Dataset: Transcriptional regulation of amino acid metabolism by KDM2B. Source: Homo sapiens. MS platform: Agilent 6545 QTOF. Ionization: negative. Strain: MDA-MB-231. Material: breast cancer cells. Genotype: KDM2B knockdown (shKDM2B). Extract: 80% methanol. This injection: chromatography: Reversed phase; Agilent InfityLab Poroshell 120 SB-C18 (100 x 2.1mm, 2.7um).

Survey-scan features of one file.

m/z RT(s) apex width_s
243.0875 437 4.2e4 47
241.1194 438 3.4e5 4
189.0184 438 6.0e4 32
399.2734 439 7.8e4 4
716.3115 439 2.0e5 4
277.1558 439 9.2e4 4
158.0814 440 2.7e5 4
300.1932 440 8.8e4 4
135.0440 440 5.6e4 4
332.1655 440 4.0e4 4
271.1187 440 3.9e4 63
131.0702 440 1.8e5 7
239.0590 440 1.8e5 4
323.0703 441 7.1e4 4
344.1829 441 7.0e4 5
289.0122 441 3.8e4 9
317.1239 441 9.0e4 22
747.3380 441 5.8e4 4
887.4831 442 4.4e4 4
605.2615 443 5.9e4 4
577.7785 444 4.4e4 4
289.0586 444 3.8e4 12
316.1880 446 1.4e5 4
287.1136 446 7.1e4 37
170.8323 446 5.8e4 75
188.9975 446 5.2e4 3
239.0923 446 5.0e4 21
189.0185 448 5.3e4 4
581.7372 448 1.6e5 4
131.0702 449 3.2e5 5
358.1984 450 1.5e5 4
546.2202 450 9.1e4 5
717.8733 450 5.8e4 5
285.1711 450 7.7e4 4
188.9975 450 4.5e4 4
421.1375 451 1.5e5 4
375.1667 451 8.8e4 13
172.0970 451 5.0e4 4
435.2261 453 3.0e5 5
273.0982 456 1.7e5 14
257.0057 456 4.6e4 14
394.1992 456 9.6e4 4
350.1726 456 7.4e4 4
486.2206 456 4.9e4 4
187.0606 457 1.1e5 6
189.0184 457 5.6e4 8
143.0701 457 5.4e4 165
334.1772 457 1.8e5 4
159.0073 457 8.9e4 4
780.8547 458 1.5e5 4
648.3000 459 3.9e4 4
644.3528 460 6.5e4 4
351.1020 460 1.4e5 4
236.0383 460 4.3e4 4
481.2132 461 2.8e5 4
588.2899 461 1.7e5 4
484.2411 461 1.2e5 4
192.0657 462 1.6e5 4
428.1589 462 6.5e4 4
372.2141 462 4.2e4 4
334.9973 462 3.7e4 52
159.0654 462 1.5e5 4
231.0873 462 7.9e4 4
127.0751 462 5.3e4 10
586.2515 464 1.2e5 5
664.3463 464 5.2e4 4
206.0325 464 4.1e4 116
339.1019 465 4.2e4 4
257.1031 465 5.1e4 4
316.1670 465 4.3e4 4
364.1883 466 1.2e5 4
409.1859 466 4.7e4 4
207.0116 467 1.5e5 6
202.0375 467 6.6e4 192
522.2387 467 2.9e5 4
355.0731 467 1.9e5 5
667.1898 467 1.7e5 4
874.8844 467 1.7e5 5
379.0971 467 9.1e4 4
248.0420 467 8.5e4 4
210.9990 467 7.4e4 166
401.0786 467 6.9e4 4
433.0170 467 6.8e4 4
285.0006 467 6.7e4 179
598.3581 467 6.3e4 4
417.0441 467 5.1e4 4
391.0509 467 4.6e4 4
431.0702 467 4.5e4 4
396.0876 467 4.1e4 5
973.5413 468 1.2e5 4
172.0970 468 8.5e4 5
275.0576 468 7.6e4 51
426.1908 468 6.0e4 4
558.2340 468 5.0e4 5
945.5232 468 4.1e4 4
303.1091 468 3.6e4 30
950.5402 469 2.0e5 4
277.0501 469 8.7e4 61
927.5339 469 7.5e4 4
815.3795 469 5.0e4 3
226.9943 469 1.3e5 222
454.2677 470 4.0e4 4
188.0217 471 4.5e4 174
441.2276 471 3.6e5 4
451.2567 471 1.1e5 4
473.2384 471 7.3e4 4
171.0652 471 7.2e4 16
275.1040 472 2.1e5 4
371.2300 472 1.2e5 3
189.0183 472 6.1e4 27
329.1612 472 5.4e4 7
127.0751 472 4.2e4 4
165.0546 472 1.6e5 5
162.9815 472 4.3e4 5
328.2246 473 7.0e4 5
170.8323 474 5.4e4 188
488.2276 474 3.8e4 6
313.1329 475 2.4e5 4
315.1303 475 7.2e4 4
844.8950 475 5.6e4 4
962.9088 475 5.1e4 4
323.1612 475 4.4e4 4
345.1434 475 8.6e4 3
182.9877 475 7.9e4 195
874.9047 476 4.6e4 4
696.8510 476 7.9e4 4
314.2090 476 4.6e4 3
229.1077 478 8.5e4 22
131.0123 478 7.3e4 4
209.0038 479 1.0e5 165
162.9814 479 4.2e4 3
901.9658 479 3.6e4 4
541.2174 479 4.8e4 4
911.4874 479 4.6e4 4
170.9865 480 4.2e4 11
186.1130 481 2.5e5 5
295.0758 481 9.5e4 4
428.1422 481 4.4e4 4
170.0271 481 4.3e4 4
333.1194 482 7.1e4 6
929.4594 482 4.1e4 4
513.2830 483 6.6e4 4
380.1654 484 1.4e5 5
313.1322 484 5.1e4 5
846.3741 485 2.0e5 4
366.1491 485 8.8e4 4
239.0922 485 3.7e4 3
691.7105 486 6.3e4 5
179.0341 487 5.9e4 38
577.3009 488 5.9e4 5
206.0816 488 5.9e4 3
597.3321 489 6.7e4 3
403.5564 490 4.6e4 37
415.2568 491 3.8e4 4
247.1184 491 1.7e5 9
479.1970 491 8.1e4 4
473.2263 492 2.1e5 4
340.2246 492 6.5e4 4
271.1187 492 4.5e4 72
527.2151 493 3.7e5 4
127.0751 494 1.1e5 5
485.2178 494 6.3e4 4
236.9986 495 3.7e4 101
346.1811 496 1.4e5 4
133.0301 496 3.6e4 3
521.2113 497 1.1e5 4
188.9975 497 5.1e4 20
703.3171 497 4.4e4 4
199.0969 497 1.2e5 19
323.0706 497 6.8e4 22
164.0344 498 8.7e4 4
809.3988 498 7.0e4 4
165.0373 498 3.8e4 4
362.2088 499 1.9e5 4
698.3800 499 4.9e4 3
223.0193 499 1.1e5 82
316.1670 499 7.3e4 4
569.2813 500 1.7e5 4
144.0444 500 5.8e4 5
189.0183 501 4.6e4 3
267.0099 501 5.2e4 169
223.0245 502 2.2e5 3
302.9915 502 3.9e4 76
236.9987 502 3.8e4 7
165.0179 502 1.0e5 2
360.1967 503 4.4e4 4
1022.3384 503 4.3e4 5
610.3210 503 5.7e4 4
174.0231 504 8.9e4 95
133.0108 504 3.9e4 11
130.9913 506 8.5e4 43
273.1346 506 7.9e4 26
1007.0796 506 6.2e4 6
400.1184 506 4.1e4 4
257.1034 507 1.2e5 13
780.8909 508 9.8e4 5
243.0874 508 3.7e4 5
358.1984 509 3.7e4 4
458.1076 510 1.3e5 5
99.0073 510 4.3e4 107
188.9975 511 5.0e4 10
321.0185 513 4.2e4 16
393.1919 514 1.1e5 4
330.2034 515 8.1e4 5
406.1992 515 4.6e4 4
371.2300 515 4.5e4 4
469.2674 517 3.3e5 4
573.1169 517 9.0e4 5
257.0058 517 6.5e4 9
392.1825 517 6.6e4 4
359.1713 517 4.9e4 10
527.2524 518 7.7e4 5
157.0861 518 4.6e4 5
792.8768 519 1.6e5 4
201.0220 519 6.9e4 5
447.2290 519 3.9e4 5
239.0537 520 8.9e4 4
358.1984 520 6.8e4 4
344.2192 520 4.2e4 4
143.0701 521 5.4e4 42
355.0652 521 4.9e4 4
364.1883 521 5.8e4 4
255.1354 523 3.5e5 5
342.2395 523 1.7e5 4
759.1817 524 2.4e5 4
379.0867 524 1.5e5 5
314.2090 524 9.7e4 4
700.3010 524 3.8e4 4
236.0928 524 3.5e5 5
407.2069 524 1.6e5 5
302.9916 524 4.1e4 14
350.1509 525 5.5e4 2
439.2173 525 5.0e4 5
267.0513 525 1.5e5 3
223.0193 525 1.3e5 125
188.9974 525 5.0e4 30
497.2409 527 2.1e5 4
257.1034 527 1.4e5 13
722.3592 527 7.2e4 4
478.2307 527 4.2e4 4
197.0813 527 4.1e4 6
347.1346 527 2.0e5 5
330.2033 527 9.5e4 5
479.1617 527 5.4e4 5
986.9678 528 1.1e5 5
224.9180 528 1.6e5 43
378.2043 529 5.6e4 5
630.3284 529 8.0e4 4
372.2140 531 1.2e5 4
321.0184 531 5.1e4 15
127.0002 531 3.8e4 15
287.1617 531 8.8e4 4
270.1169 531 6.5e4 4
674.3532 531 5.3e4 5
400.1640 532 5.2e4 4
566.3102 533 1.4e5 4
342.2396 533 4.5e4 4
180.9883 533 1.2e5 121
458.1076 535 1.8e5 5
244.9850 536 1.8e5 136
231.0054 536 7.8e4 5
166.0135 536 4.9e4 7
307.0413 536 2.8e5 95
724.8983 536 9.0e4 4
235.0409 536 5.4e4 9
130.9913 536 9.6e4 5
286.9960 537 9.8e4 111
897.9313 537 7.5e4 4
257.0059 537 6.2e4 56
229.1077 538 1.3e5 8
447.2624 538 4.0e4 4
287.1505 538 3.6e4 7
410.1889 538 4.4e4 4
185.0812 538 3.9e4 21
171.0653 539 6.0e4 3
274.1123 540 2.0e5 4
256.1554 540 5.7e4 5
662.3328 540 4.0e4 4
231.0499 540 8.9e4 80
227.0924 541 2.0e5 3
179.0137 541 4.1e4 63
479.1970 542 1.2e5 4
137.0232 542 2.4e5 6
127.0751 544 6.3e4 3
235.0224 544 4.9e4 10
315.1447 545 8.5e4 15
660.3046 545 7.6e4 4
863.9387 545 4.3e4 3
336.9936 545 4.1e4 52
379.0972 545 1.6e5 4
287.1136 545 4.3e4 11
697.3442 546 9.8e4 4
173.0447 546 8.6e4 21
534.2936 546 7.5e4 4
253.1448 546 3.7e4 7
247.0011 546 2.4e5 81
712.3111 547 1.1e5 4
238.9946 547 4.1e4 27
526.7217 547 3.8e4 5
573.1170 548 1.3e5 5
191.0340 548 5.4e4 13
192.9885 549 1.2e5 132
616.2419 549 8.5e4 7
353.0244 549 3.6e4 32
387.0102 549 4.0e4 85
1077.5274 549 4.0e4 2
342.2395 550 3.4e5 4
176.9971 550 1.4e5 214
231.0874 550 1.1e5 6
289.0118 550 7.7e4 162
293.0066 550 8.7e4 139
1078.0458 552 1.6e5 4
478.2432 552 8.9e4 4
289.1291 552 5.3e4 5
188.9972 552 4.3e4 4
1101.0488 552 5.9e4 3
710.3211 553 6.9e4 4
513.1555 554 1.9e5 6
239.0923 554 7.3e4 3
269.0054 554 6.3e4 182
934.1466 554 8.5e4 6
237.0351 554 6.4e4 86
143.0701 554 4.8e4 30
100.0753 554 3.9e4 4
281.0456 554 3.8e4 6
462.1918 554 3.7e4 5
228.9898 555 1.6e5 101
192.0480 555 5.4e4 5
173.0809 555 1.7e5 7
438.1342 555 3.6e4 5
334.9973 556 6.9e4 121
256.1555 556 5.3e4 7
795.3177 556 4.2e4 5
624.7555 557 6.7e4 3
259.1187 557 5.0e4 23
518.2991 557 5.1e4 4
779.4340 558 9.0e4 4
443.1972 558 7.4e4 4
313.0317 558 3.8e4 6
189.0179 559 4.4e4 4
353.0495 560 6.2e4 13
351.0085 561 8.3e4 37
179.0342 561 5.2e4 5
276.9918 562 3.3e5 147
283.0210 563 5.9e4 114
345.0858 563 5.7e4 4
513.1557 564 2.3e5 6
258.1714 564 7.6e4 4
375.0999 564 6.0e4 5
186.9980 564 5.3e4 83
754.8550 564 1.0e5 4
419.0895 564 6.2e4 9
273.1250 564 5.6e4 3
703.2106 564 4.5e4 4
343.1404 565 3.5e5 4
179.0138 565 4.8e4 4
479.1617 565 9.4e4 4
521.2614 566 1.2e5 4
447.2624 566 8.1e4 4
400.1640 566 6.5e4 5
1032.9935 567 4.1e4 5
200.1288 568 1.6e5 6
493.2674 568 1.1e5 4
315.1446 568 7.3e4 5
356.2560 568 6.1e4 4
1051.5314 568 1.5e5 4
255.0261 568 1.4e5 115
398.1728 568 4.4e4 4
273.1345 569 4.1e4 5
406.1992 570 7.7e4 4
206.0326 570 4.0e4 114
206.9881 571 7.9e4 110
188.9973 571 4.6e4 11
375.0999 572 1.2e5 6
627.2474 572 4.2e4 3
596.2708 572 3.9e4 3
343.0893 572 2.7e5 5
265.0324 573 5.8e4 143
412.1879 573 7.2e4 5
350.0525 573 4.0e4 49
373.0841 574 2.0e5 4
387.0794 574 1.3e5 5
231.0500 574 1.1e5 38
273.1250 574 6.2e4 4
703.2111 574 6.0e4 4
659.2235 574 5.9e4 5
189.0181 574 5.1e4 12
451.0252 574 4.9e4 15
513.1557 574 1.6e5 5
258.1714 574 6.7e4 5
234.0255 574 6.3e4 7
509.2474 574 4.2e4 4
379.0973 575 3.0e5 5
495.2293 575 1.0e5 4
1160.6051 575 6.6e4 4
557.2615 576 1.3e5 4
144.9907 576 1.2e5 163
772.4172 576 3.7e4 4
771.9143 578 3.8e4 4
343.1406 579 4.0e4 6
